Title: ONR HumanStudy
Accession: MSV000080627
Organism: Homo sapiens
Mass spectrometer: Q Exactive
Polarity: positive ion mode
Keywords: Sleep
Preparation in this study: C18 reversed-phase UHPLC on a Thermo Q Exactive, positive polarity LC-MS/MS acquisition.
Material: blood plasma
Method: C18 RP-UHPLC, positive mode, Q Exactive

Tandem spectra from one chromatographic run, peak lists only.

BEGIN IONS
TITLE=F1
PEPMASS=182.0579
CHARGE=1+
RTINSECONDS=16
182.0578 100
125.0209 11
100.1119 2
140.0683 1
110.0577 1
END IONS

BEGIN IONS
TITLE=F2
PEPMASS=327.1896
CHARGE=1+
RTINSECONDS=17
80.9479 100
96.9217 54
203.0527 52
82.9449 37
166.0838 35
149.0185 14
214.1414 13
184.0945 12
135.0029 11
162.9508 9
98.9190 8
125.0210 8
150.9767 7
104.9924 6
END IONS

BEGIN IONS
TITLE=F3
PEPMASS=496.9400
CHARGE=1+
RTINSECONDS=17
403.0073 100
460.9661 25
80.9479 22
381.0223 13
82.9449 10
112.8956 9
404.0102 9
462.9631 5
207.0143 5
96.9216 5
114.8932 4
END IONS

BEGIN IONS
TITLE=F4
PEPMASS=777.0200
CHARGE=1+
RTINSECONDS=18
112.8956 100
114.8931 45
96.9217 33
98.9190 15
315.0784 12
104.1070 11
203.0529 10
207.0147 9
80.9481 8
191.0401 8
403.0083 7
116.8925 5
219.0288 4
END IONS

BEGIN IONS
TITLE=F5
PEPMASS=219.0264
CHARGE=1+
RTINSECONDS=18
82.9449 100
162.0499 75
90.9765 41
177.0609 14
219.0261 12
203.0533 11
85.0283 11
80.9478 11
172.9523 9
159.0524 7
202.0720 5
160.0365 5
200.1311 5
190.9658 4
END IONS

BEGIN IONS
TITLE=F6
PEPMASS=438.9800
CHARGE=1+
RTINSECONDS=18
403.0073 100
381.0242 14
404.0105 12
199.9904 5
154.9689 4
62.9820 4
80.9479 4
END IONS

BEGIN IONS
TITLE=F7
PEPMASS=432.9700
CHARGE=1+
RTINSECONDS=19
396.9985 100
337.0610 14
398.0020 11
359.0432 7
398.9981 6
135.0030 5
80.9478 4
END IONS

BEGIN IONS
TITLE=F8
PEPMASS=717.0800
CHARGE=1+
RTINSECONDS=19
315.0790 100
381.0250 96
359.0430 60
403.0074 37
199.9906 37
112.8957 32
269.0473 25
337.0666 23
203.0797 21
204.0243 18
717.0780 17
114.8930 14
382.0274 13
255.0326 13
END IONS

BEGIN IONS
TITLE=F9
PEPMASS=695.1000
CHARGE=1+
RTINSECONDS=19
359.0432 100
337.0612 61
315.0794 59
403.0074 25
269.0478 24
360.0473 15
204.0242 13
695.0971 12
287.0575 11
338.0645 8
316.0835 8
199.9904 8
112.8957 8
301.0362 6
END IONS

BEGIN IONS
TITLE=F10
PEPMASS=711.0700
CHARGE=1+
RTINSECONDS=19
315.0788 100
375.0165 82
353.0352 60
337.0610 40
331.0546 12
359.0432 12
711.0692 12
316.0827 10
376.0196 10
112.8955 9
418.9790 8
354.0447 7
204.0271 7
203.0792 5
END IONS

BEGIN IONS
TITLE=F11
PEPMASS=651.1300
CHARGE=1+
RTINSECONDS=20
315.0788 100
359.0432 51
316.0822 14
269.0477 7
360.0463 6
END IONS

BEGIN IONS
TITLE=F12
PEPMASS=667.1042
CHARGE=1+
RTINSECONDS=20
375.0155 100
315.0787 49
331.0530 16
376.0186 13
316.0823 6
377.0158 4
END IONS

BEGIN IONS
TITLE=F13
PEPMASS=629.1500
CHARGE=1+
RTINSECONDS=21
337.0609 100
315.0786 13
338.0641 12
204.0242 7
END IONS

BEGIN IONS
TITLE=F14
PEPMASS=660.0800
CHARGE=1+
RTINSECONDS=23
315.0787 100
369.0103 12
316.0826 11
276.1439 8
315.0438 5
END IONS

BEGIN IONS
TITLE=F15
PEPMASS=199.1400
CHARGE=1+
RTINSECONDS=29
100.0756 100
182.1345 13
101.0788 7
142.1034 7
END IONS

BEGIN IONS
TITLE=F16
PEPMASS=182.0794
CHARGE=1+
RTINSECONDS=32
113.9637 100
131.9743 46
136.0758 43
159.9688 23
141.9586 21
123.0439 20
165.0543 18
182.0795 14
72.9372 12
119.0490 11
147.0441 9
84.9596 6
176.9830 6
139.0882 5
END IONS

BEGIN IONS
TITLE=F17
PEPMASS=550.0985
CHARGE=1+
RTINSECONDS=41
188.0706 100
205.0972 33
146.0599 17
189.0737 15
302.0180 11
346.0088 8
112.1006 6
347.0208 4
END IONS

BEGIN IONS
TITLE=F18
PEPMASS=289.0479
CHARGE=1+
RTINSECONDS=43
261.0540 100
279.0642 41
262.0579 16
217.0644 16
192.0337 8
235.0749 8
215.0493 7
243.0471 6
280.0722 5
261.0282 5
END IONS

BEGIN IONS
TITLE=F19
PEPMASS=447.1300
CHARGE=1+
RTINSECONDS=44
261.0541 100
279.0648 33
217.0676 17
262.0596 8
235.0776 6
188.0728 5
END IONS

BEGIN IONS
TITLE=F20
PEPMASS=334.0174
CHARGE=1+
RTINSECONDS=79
287.9843 100
224.0231 94
305.9999 39
178.0189 24
196.0300 23
206.0148 14
242.0352 13
288.9897 11
180.0347 10
56.9654 8
198.0453 7
131.8724 7
205.9964 6
58.0312 5
END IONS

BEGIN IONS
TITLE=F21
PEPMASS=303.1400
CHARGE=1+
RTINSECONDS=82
303.1404 100
263.9041 53
254.0334 31
236.0260 22
210.0469 20
281.9183 9
192.0349 5
155.9955 4
216.9036 4
180.0370 4
62.9070 3
END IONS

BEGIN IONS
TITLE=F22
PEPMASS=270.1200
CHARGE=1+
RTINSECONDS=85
270.1234 100
109.1023 16
81.0705 10
95.0863 9
195.0932 8
105.0343 7
71.0864 6
69.0705 6
97.1018 6
84.9603 6
83.0862 5
119.0615 5
217.1981 5
252.1178 5
END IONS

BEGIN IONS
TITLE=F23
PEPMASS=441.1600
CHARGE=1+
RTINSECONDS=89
395.1586 100
396.1702 18
321.1265 13
END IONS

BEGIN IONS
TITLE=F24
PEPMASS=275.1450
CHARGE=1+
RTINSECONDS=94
275.1457 100
234.9512 30
211.9299 6
232.9303 4
204.9368 3
125.9312 3
78.0982 3
89.0820 3
88.9745 3
144.0823 3
61.0008 3
124.1356 3
50.0613 2
END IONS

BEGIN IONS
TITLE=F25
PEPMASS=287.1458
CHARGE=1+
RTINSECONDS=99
287.1456 100
86.0973 8
90.9773 7
220.9380 3
130.0508 2
237.9099 2
213.8368 2
284.3187 2
230.9184 2
84.9605 2
132.1034 2
50.0180 1
END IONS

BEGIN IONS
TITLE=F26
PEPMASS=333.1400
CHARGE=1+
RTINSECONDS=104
188.0709 100
157.0781 41
160.0777 37
146.0619 28
287.1427 26
205.1001 24
315.1375 14
158.0613 14
130.0665 12
255.1222 11
189.0755 10
159.0927 9
232.9308 8
250.9421 8
END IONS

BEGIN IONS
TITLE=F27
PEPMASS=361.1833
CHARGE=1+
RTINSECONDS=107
361.1829 100
149.0254 4
269.0946 3
305.1603 3
57.0706 2
295.0756 2
129.1039 2
225.1028 2
86.0969 2
END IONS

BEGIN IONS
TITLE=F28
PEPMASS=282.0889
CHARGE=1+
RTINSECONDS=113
206.0387 100
124.0870 71
282.0892 47
158.0065 47
108.0443 35
207.0425 28
125.0906 22
92.0493 14
205.0466 13
109.0477 10
159.0101 10
204.0438 8
213.1136 7
157.0148 7
END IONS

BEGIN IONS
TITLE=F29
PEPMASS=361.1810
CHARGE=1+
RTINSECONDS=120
361.1817 100
241.1008 15
256.1226 11
338.9155 9
329.1537 9
57.0706 8
203.0849 8
123.1183 7
80.0241 6
164.8515 6
79.9309 6
103.8614 6
END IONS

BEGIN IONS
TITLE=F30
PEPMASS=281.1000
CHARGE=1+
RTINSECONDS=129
60.0811 100
222.0314 89
180.0210 73
224.0283 22
182.0178 15
223.0347 13
181.0243 8
END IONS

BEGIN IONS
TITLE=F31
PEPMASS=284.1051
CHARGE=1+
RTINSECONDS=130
60.0811 100
224.0283 91
182.0179 80
225.0318 27
183.0215 15
61.0844 9
225.9717 5
267.9810 5
END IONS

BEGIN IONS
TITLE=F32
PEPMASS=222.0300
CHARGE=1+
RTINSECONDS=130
200.0003 100
180.0240 78
176.9836 74
200.9728 27
155.9772 27
177.9593 19
194.9953 18
156.9841 10
141.9606 8
182.0203 7
113.9647 7
159.9707 7
174.9865 6
158.9981 5
END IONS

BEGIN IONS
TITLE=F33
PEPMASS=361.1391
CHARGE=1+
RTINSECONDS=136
273.1271 100
255.1167 55
283.1068 53
301.1223 37
333.1475 21
343.1314 12
302.1264 12
274.1289 11
227.1221 10
178.0881 8
200.0964 8
146.0717 8
130.0738 7
139.0656 7
END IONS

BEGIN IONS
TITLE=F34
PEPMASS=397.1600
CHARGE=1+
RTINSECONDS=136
397.1597 100
361.1830 5
113.0216 1
END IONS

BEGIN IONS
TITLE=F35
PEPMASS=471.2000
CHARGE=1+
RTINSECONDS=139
471.1967 100
435.2199 7
156.0764 4
311.0848 3
108.0443 2
353.0907 2
436.2246 1
113.0219 1
156.0130 1
END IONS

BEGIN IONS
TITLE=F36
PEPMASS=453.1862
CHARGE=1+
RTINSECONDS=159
453.1863 100
115.0402 17
291.1018 11
413.2730 5
186.0414 4
116.9643 4
283.2302 3
152.0719 3
64.0101 2
END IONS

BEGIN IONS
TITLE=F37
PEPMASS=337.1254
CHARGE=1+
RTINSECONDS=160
337.1252 100
315.8900 18
311.0382 4
86.0968 4
56.0661 3
END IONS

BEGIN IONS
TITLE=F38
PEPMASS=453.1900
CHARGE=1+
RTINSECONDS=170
453.1858 100
413.2722 6
246.1417 4
399.6532 4
91.8810 3
END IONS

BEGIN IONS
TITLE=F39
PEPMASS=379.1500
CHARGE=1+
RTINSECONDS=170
379.1492 100
343.1772 3
266.2397 1
368.8953 1
70.0657 1
107.0494 1
50.9961 1
END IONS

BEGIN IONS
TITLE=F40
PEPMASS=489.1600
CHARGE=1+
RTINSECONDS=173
489.1625 100
89.0604 12
102.0922 11
333.6757 7
355.3799 6
145.8354 5
442.7454 5
318.1097 5
70.9445 4
END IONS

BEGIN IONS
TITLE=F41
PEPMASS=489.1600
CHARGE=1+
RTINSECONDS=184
489.1627 100
128.1481 7
104.1077 6
76.9004 6
END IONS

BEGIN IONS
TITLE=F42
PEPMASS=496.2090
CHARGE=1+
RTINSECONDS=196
303.1328 100
285.1227 63
243.1129 62
301.1223 36
166.0884 26
255.1164 13
286.1301 13
152.0717 11
304.1397 11
225.0816 10
244.1181 8
228.0924 8
357.3412 7
256.8951 6
END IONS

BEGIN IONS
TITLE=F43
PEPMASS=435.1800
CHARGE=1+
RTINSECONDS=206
435.1764 100
399.2044 3
89.0601 2
202.1098 2
342.9517 2
84.0814 2
162.8166 2
147.9631 2
119.8710 2
149.0238 2
END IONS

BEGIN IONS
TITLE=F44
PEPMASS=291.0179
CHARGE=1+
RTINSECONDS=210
133.0648 100
160.0603 54
132.0656 36
268.0024 30
55.9348 17
286.0124 17
183.0117 14
209.9975 13
194.0026 13
134.0699 12
224.0161 12
228.0114 10
225.0464 9
223.9764 9
END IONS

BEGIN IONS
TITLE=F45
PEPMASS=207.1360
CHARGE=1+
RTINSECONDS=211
84.9597 100
143.9969 45
102.9702 21
125.9862 16
120.9809 9
207.1358 6
162.0095 5
END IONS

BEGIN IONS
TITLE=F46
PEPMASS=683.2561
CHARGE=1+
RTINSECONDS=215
315.1014 100
190.0865 84
333.1438 78
317.1130 42
271.1073 32
461.1556 32
148.0761 31
188.0708 31
172.0782 29
231.1127 28
315.1366 28
191.0849 26
511.1981 25
215.0848 22
END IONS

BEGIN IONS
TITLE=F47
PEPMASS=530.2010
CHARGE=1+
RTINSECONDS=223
443.1410 100
172.9427 43
425.1302 38
190.9534 37
195.9588 34
444.1444 25
213.9693 24
407.1193 15
154.9320 12
426.1339 10
345.1733 9
327.1626 8
363.1838 8
445.1395 7
END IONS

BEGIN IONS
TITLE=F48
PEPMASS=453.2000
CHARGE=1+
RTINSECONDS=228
453.1988 100
142.9401 29
413.2701 9
258.2310 9
212.1204 8
143.0952 5
263.2057 5
190.0152 5
81.0707 5
123.1189 5
56.0644 4
END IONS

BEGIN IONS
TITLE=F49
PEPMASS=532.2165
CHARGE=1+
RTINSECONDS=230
172.9427 100
190.9532 82
195.9588 82
445.1566 76
213.9690 66
427.1461 29
154.9320 27
486.1841 19
446.1594 17
347.1891 11
428.1559 8
365.2058 7
89.0603 6
409.1430 6
END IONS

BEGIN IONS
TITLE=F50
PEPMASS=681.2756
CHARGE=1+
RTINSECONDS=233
299.1375 100
300.1472 28
429.1732 26
152.0727 23
315.1021 7
172.0778 5
84.0814 5
184.0757 5
674.2576 5
175.1461 5
143.0625 4
END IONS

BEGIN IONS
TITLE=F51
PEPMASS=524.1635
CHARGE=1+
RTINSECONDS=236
148.9769 100
130.9665 41
255.2095 37
228.9373 27
254.2026 26
210.9233 19
424.1087 17
344.1495 11
326.1364 9
184.0749 8
362.1582 6
161.1337 5
171.9947 5
END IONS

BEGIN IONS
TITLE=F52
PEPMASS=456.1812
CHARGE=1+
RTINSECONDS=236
142.9385 100
415.1522 13
416.1619 5
END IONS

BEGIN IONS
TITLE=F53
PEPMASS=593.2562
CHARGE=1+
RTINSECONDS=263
180.1018 100
303.1692 34
472.2733 29
454.2629 19
552.2302 12
473.2768 10
455.2662 8
229.9643 8
553.2301 6
124.0771 6
END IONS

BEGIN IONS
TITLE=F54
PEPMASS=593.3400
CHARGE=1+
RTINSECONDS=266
180.1018 100
303.1690 45
184.0733 13
304.1720 9
124.0758 9
181.1053 7
472.2711 6
344.1769 5
END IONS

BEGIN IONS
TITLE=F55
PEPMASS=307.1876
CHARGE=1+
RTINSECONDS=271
73.0649 100
307.1868 33
220.9059 27
145.1244 12
74.0688 10
55.0550 9
238.9198 8
243.9231 5
END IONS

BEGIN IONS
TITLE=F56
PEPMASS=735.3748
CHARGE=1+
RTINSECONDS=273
209.1171 100
135.0804 75
184.0733 32
210.1205 15
173.0982 11
86.0972 9
136.0855 8
END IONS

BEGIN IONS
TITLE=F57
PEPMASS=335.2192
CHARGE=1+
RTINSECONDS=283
335.2183 100
81.0703 11
279.1956 6
69.0705 5
184.0758 5
277.1830 5
300.0925 4
273.1818 4
67.0551 4
113.0597 4
END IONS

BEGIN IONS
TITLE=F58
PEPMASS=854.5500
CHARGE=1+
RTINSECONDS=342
184.0733 100
86.0964 26
146.9817 23
185.0769 6
124.9998 5
END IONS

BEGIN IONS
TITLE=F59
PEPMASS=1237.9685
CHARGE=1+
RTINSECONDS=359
361.2318 100
641.4717 34
362.2348 19
642.4766 14
146.9819 9
619.4998 6
361.1909 6
END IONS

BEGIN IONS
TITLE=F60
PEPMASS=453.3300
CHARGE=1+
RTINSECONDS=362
187.0366 100
453.3331 21
57.0707 6
188.0413 5
END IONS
